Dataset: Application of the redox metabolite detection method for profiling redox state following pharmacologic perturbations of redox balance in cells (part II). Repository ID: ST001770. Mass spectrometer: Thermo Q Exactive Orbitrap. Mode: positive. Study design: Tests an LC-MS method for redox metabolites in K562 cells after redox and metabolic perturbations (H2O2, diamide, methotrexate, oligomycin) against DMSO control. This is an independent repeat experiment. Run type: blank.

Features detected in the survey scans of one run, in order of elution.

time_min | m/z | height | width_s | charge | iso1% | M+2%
17.00 | 322.885 | 4.8e4 | 39 | - | - | -
17.00 | 142.086 | 4.7e4 | 109 | - | - | -
17.00 | 405.299 | 4.1e4 | 72 | - | - | -
17.00 | 372.886 | 3.9e4 | 22 | - | - | -
17.00 | 170.118 | 3.8e4 | 33 | - | - | -
17.00 | 416.373 | 3.5e4 | 15 | - | - | -
17.00 | 290.268 | 3.4e4 | 33 | - | - | -
17.00 | 306.902 | 3.1e4 | 15 | - | - | -
17.00 | 160.097 | 2.8e4 | 22 | - | - | -
17.00 | 180.987 | 2.8e4 | 11 | - | - | -
17.00 | 145.035 | 2.6e4 | 11 | - | - | -
17.00 | 213.148 | 2.5e4 | 13 | - | - | -
17.04 | 297.960 | 5.5e4 | 298 | - | - | -
17.04 | 125.071 | 4.1e4 | 50 | - | - | -
17.04 | 91.054 | 3.3e4 | 20 | - | - | -
17.04 | 273.184 | 3.1e4 | 24 | - | - | -
17.11 | 212.105 | 4.4e4 | 13 | - | - | -
17.11 | 253.967 | 3.7e4 | 57 | - | - | -
17.11 | 229.143 | 2.9e4 | 11 | - | - | -
17.11 | 231.159 | 2.9e4 | 46 | - | - | -
17.15 | 360.889 | 4.5e4 | 105 | - | - | -
17.15 | 162.929 | 4.3e4 | 81 | - | - | -
17.15 | 274.944 | 3.2e4 | 46 | - | - | -
17.15 | 153.051 | 2.2e4 | 9 | - | - | -
17.19 | 277.967 | 5.0e4 | 77 | - | - | -
17.19 | 100.979 | 4.9e4 | 94 | - | - | -
17.19 | 206.089 | 4.0e4 | 68 | - | - | -
17.19 | 255.232 | 4.0e4 | 28 | - | - | -
17.19 | 284.196 | 3.5e4 | 28 | - | - | -
17.19 | 278.269 | 3.4e4 | 20 | - | - | -
17.19 | 258.922 | 3.3e4 | 72 | - | - | -
17.19 | 259.190 | 3.0e4 | 11 | - | - | -
17.19 | 187.133 | 3.0e4 | 9 | - | - | -
17.19 | 112.967 | 2.9e4 | 22 | - | - | -
17.19 | 832.238 | 2.7e4 | 11 | - | - | -
17.19 | 129.091 | 2.6e4 | 9 | - | - | -
17.19 | 236.222 | 2.5e4 | 9 | - | - | -
17.19 | 164.136 | 2.3e4 | 9 | - | - | -
17.22 | 100.076 | 4.6e4 | 158 | - | - | -
17.22 | 286.928 | 4.3e4 | 57 | - | - | -
17.22 | 398.874 | 3.7e4 | 11 | - | - | -
17.22 | 186.149 | 3.6e4 | 50 | - | - | -
17.22 | 342.872 | 3.3e4 | 28 | - | - | -
17.22 | 199.133 | 3.3e4 | 22 | - | - | -
17.22 | 378.905 | 3.2e4 | 15 | - | - | -
17.22 | 223.096 | 3.1e4 | 13 | - | - | -
17.22 | 211.133 | 3.1e4 | 11 | - | - | -
17.22 | 123.055 | 2.9e4 | 9 | - | - | -
17.22 | 186.112 | 2.8e4 | 11 | - | - | -
17.26 | 157.979 | 5.4e4 | 274 | - | - | -
17.26 | 166.107 | 4.6e4 | 66 | - | - | -
17.26 | 168.123 | 4.0e4 | 13 | - | - | -
17.26 | 180.159 | 3.9e4 | 15 | - | - | -
17.26 | 270.279 | 2.6e4 | 9 | - | - | -
17.30 | 171.101 | 4.7e4 | 20 | - | - | -
17.30 | 139.016 | 4.5e4 | 31 | - | - | -
17.30 | 212.087 | 4.3e4 | 13 | - | - | -
17.30 | 280.175 | 3.8e4 | 33 | - | - | -
17.30 | 221.972 | 3.7e4 | 24 | - | - | -
17.30 | 279.180 | 3.5e4 | 20 | - | - | -
17.30 | 107.070 | 3.4e4 | 18 | - | - | -
17.30 | 212.164 | 3.4e4 | 18 | - | - | -
17.30 | 230.175 | 3.1e4 | 13 | - | - | -
17.30 | 198.956 | 2.8e4 | 9 | - | - | -
17.30 | 180.102 | 2.7e4 | 26 | - | - | -
17.33 | 232.169 | 4.6e4 | 35 | - | - | -
17.33 | 195.138 | 4.5e4 | 39 | - | - | -
17.33 | 203.007 | 3.6e4 | 11 | - | - | -
17.33 | 282.925 | 3.5e4 | 13 | - | - | -
17.33 | 90.091 | 3.5e4 | 61 | - | - | -
17.33 | 478.840 | 3.1e4 | 11 | - | - | -
17.33 | 348.935 | 2.8e4 | 13 | - | - | -
17.33 | 159.100 | 2.7e4 | 11 | - | - | -
17.33 | 257.149 | 2.5e4 | 9 | - | - | -
17.33 | 103.956 | 2.4e4 | 11 | - | - | -
17.33 | 131.162 | 2.4e4 | 13 | - | - | -
17.37 | 193.134 | 3.5e4 | 15 | - | - | -
17.37 | 126.091 | 2.9e4 | 15 | - | - | -
17.37 | 252.003 | 2.7e4 | 18 | - | - | -
17.44 | 177.113 | 3.8e4 | 57 | - | - | -
17.44 | 358.893 | 3.7e4 | 9 | - | - | -
17.44 | 259.956 | 3.3e4 | 31 | - | - | -
17.44 | 277.179 | 3.2e4 | 18 | - | - | -
17.44 | 115.095 | 3.1e4 | 9 | - | - | -
17.44 | 234.134 | 2.8e4 | 20 | - | - | -
17.48 | 251.070 | 4.6e4 | 37 | - | - | -
17.48 | 442.863 | 3.6e4 | 18 | - | - | -
17.48 | 215.164 | 3.1e4 | 18 | - | - | -
17.51 | 86.060 | 3.8e4 | 28 | - | - | -
17.51 | 115.954 | 3.7e4 | 24 | - | - | -
17.51 | 178.035 | 3.3e4 | 20 | - | - | -
17.51 | 91.054 | 2.9e4 | 11 | - | - | -
17.51 | 251.200 | 2.8e4 | 11 | - | - | -
17.51 | 225.148 | 2.8e4 | 13 | - | - | -
17.55 | 340.895 | 5.5e4 | 134 | - | - | -
17.55 | 171.101 | 5.1e4 | 11 | - | - | -
17.55 | 182.966 | 4.8e4 | 199 | - | - | -
17.55 | 156.981 | 4.7e4 | 35 | - | - | -
17.55 | 304.175 | 4.6e4 | 26 | - | - | -
17.55 | 165.091 | 4.3e4 | 22 | - | - | -
17.55 | 326.146 | 4.1e4 | 66 | - | - | -
17.55 | 200.173 | 4.0e4 | 13 | - | - | -
17.55 | 322.885 | 3.9e4 | 28 | - | - | -
17.55 | 198.956 | 3.8e4 | 37 | - | - | -
17.55 | 187.096 | 3.7e4 | 42 | - | - | -
17.55 | 418.860 | 3.6e4 | 24 | - | - | -
17.55 | 216.953 | 3.4e4 | 22 | - | - | -
17.55 | 187.133 | 3.2e4 | 24 | - | - | -
17.55 | 136.112 | 3.1e4 | 15 | - | - | -
17.55 | 197.117 | 3.0e4 | 15 | - | - | -
17.55 | 118.068 | 2.9e4 | 9 | - | - | -
17.55 | 306.902 | 2.8e4 | 9 | - | - | -
17.55 | 209.190 | 2.8e4 | 9 | - | - | -
17.55 | 180.987 | 2.7e4 | 18 | - | - | -
17.59 | 229.235 | 5.0e4 | 123 | - | - | -
17.59 | 233.967 | 4.2e4 | 74 | - | - | -
17.59 | 346.031 | 3.8e4 | 33 | - | - | -
17.59 | 111.117 | 3.8e4 | 20 | - | - | -
17.59 | 116.071 | 3.3e4 | 11 | - | - | -
17.59 | 231.159 | 3.2e4 | 26 | - | - | -
17.59 | 220.979 | 2.7e4 | 9 | - | - | -
17.62 | 212.087 | 4.5e4 | 18 | - | - | -
17.62 | 278.921 | 4.3e4 | 42 | - | - | -
17.62 | 176.989 | 4.1e4 | 44 | - | - | -
17.62 | 282.925 | 3.7e4 | 28 | - | - | -
17.62 | 226.159 | 3.7e4 | 35 | - | - | -
17.62 | 378.905 | 3.4e4 | 18 | - | - | -
17.62 | 127.112 | 3.2e4 | 26 | - | - | -
17.62 | 129.091 | 2.8e4 | 13 | - | - | -
17.62 | 476.306 | 2.7e4 | 11 | - | - | -
17.62 | 275.164 | 2.1e4 | 11 | - | - | -
17.66 | 166.107 | 5.3e4 | 42 | - | - | -
17.66 | 383.217 | 4.9e4 | 149 | - | - | -
17.66 | 223.169 | 4.5e4 | 114 | - | - | -
17.66 | 109.101 | 4.3e4 | 37 | - | - | -
17.66 | 159.065 | 4.3e4 | 118 | - | - | -
17.66 | 223.096 | 4.2e4 | 68 | - | - | -
17.66 | 374.062 | 4.1e4 | 24 | - | - | -
17.66 | 262.932 | 4.1e4 | 107 | - | - | -
17.66 | 274.918 | 3.9e4 | 83 | - | - | -
17.66 | 253.967 | 3.8e4 | 31 | - | - | -
17.66 | 226.904 | 3.8e4 | 18 | - | - | -
17.66 | 213.148 | 3.8e4 | 28 | - | - | -
17.66 | 284.196 | 3.8e4 | 11 | - | - | -
17.66 | 222.946 | 3.7e4 | 13 | - | - | -
17.66 | 365.207 | 3.6e4 | 13 | - | - | -
17.66 | 478.840 | 3.5e4 | 11 | - | - | -
17.66 | 190.050 | 3.5e4 | 37 | - | - | -
17.66 | 199.133 | 3.5e4 | 20 | - | - | -
17.66 | 274.944 | 3.1e4 | 46 | - | - | -
17.66 | 240.930 | 3.1e4 | 22 | - | - | -
17.66 | 279.180 | 3.0e4 | 9 | - | - | -
17.66 | 227.175 | 2.9e4 | 15 | - | - | -
17.66 | 167.034 | 2.8e4 | 11 | - | - | -
17.66 | 371.315 | 2.6e4 | 9 | - | - | -
17.66 | 164.136 | 2.5e4 | 9 | - | - | -
17.66 | 273.185 | 2.4e4 | 13 | - | - | -
17.70 | 139.018 | 5.2e4 | 28 | - | - | -
17.70 | 230.175 | 3.4e4 | 18 | - | - | -
17.70 | 193.122 | 2.9e4 | 11 | - | - | -
17.73 | 171.100 | 4.2e4 | 18 | - | - | -
17.73 | 170.118 | 3.4e4 | 20 | - | - | -
17.73 | 223.980 | 3.3e4 | 20 | - | - | -
17.73 | 96.024 | 2.6e4 | 20 | - | - | -
17.73 | 256.983 | 2.2e4 | 9 | - | - | -
17.77 | 211.097 | 4.6e4 | 57 | - | - | -
17.77 | 202.922 | 4.1e4 | 35 | - | - | -
17.77 | 624.235 | 3.6e4 | 24 | - | - | -
17.77 | 241.216 | 3.4e4 | 15 | - | - | -
17.77 | 197.117 | 2.8e4 | 15 | - | - | -
17.77 | 112.967 | 2.6e4 | 9 | - | - | -
17.81 | 156.138 | 4.4e4 | 155 | - | - | -
17.81 | 107.070 | 4.0e4 | 136 | - | - | -
17.81 | 344.034 | 3.7e4 | 53 | - | - | -
17.81 | 225.148 | 3.4e4 | 9 | - | - | -
17.81 | 180.159 | 3.2e4 | 15 | - | - | -
17.81 | 229.143 | 3.0e4 | 9 | - | - | -
17.84 | 255.232 | 4.3e4 | 31 | - | - | -
17.84 | 220.133 | 4.1e4 | 18 | - | - | -
17.84 | 136.112 | 3.3e4 | 22 | - | - | -
17.84 | 131.086 | 2.7e4 | 15 | - | - | -
17.84 | 87.044 | 2.7e4 | 9 | - | - | -
17.84 | 312.907 | 2.7e4 | 11 | - | - | -
17.88 | 257.149 | 4.0e4 | 11 | - | - | -
17.88 | 126.091 | 3.7e4 | 13 | - | - | -
17.88 | 342.169 | 3.2e4 | 22 | - | - | -
17.88 | 200.938 | 2.9e4 | 13 | - | - | -
17.88 | 316.925 | 2.5e4 | 9 | - | - | -
17.88 | 198.112 | 2.5e4 | 9 | - | - | -
17.88 | 181.159 | 2.3e4 | 9 | - | - | -
17.92 | 277.967 | 4.4e4 | 31 | - | - | -
17.92 | 278.269 | 4.2e4 | 42 | - | - | -
17.92 | 162.099 | 3.7e4 | 59 | - | - | -
17.92 | 90.091 | 3.5e4 | 15 | - | - | -
17.92 | 118.068 | 3.5e4 | 70 | - | - | -
17.92 | 405.199 | 3.2e4 | 18 | - | - | -
17.92 | 163.112 | 2.5e4 | 15 | - | - | -
17.95 | 184.961 | 4.5e4 | 158 | - | - | -
17.95 | 157.134 | 3.6e4 | 18 | - | - | -
17.95 | 317.191 | 3.5e4 | 15 | - | - | -
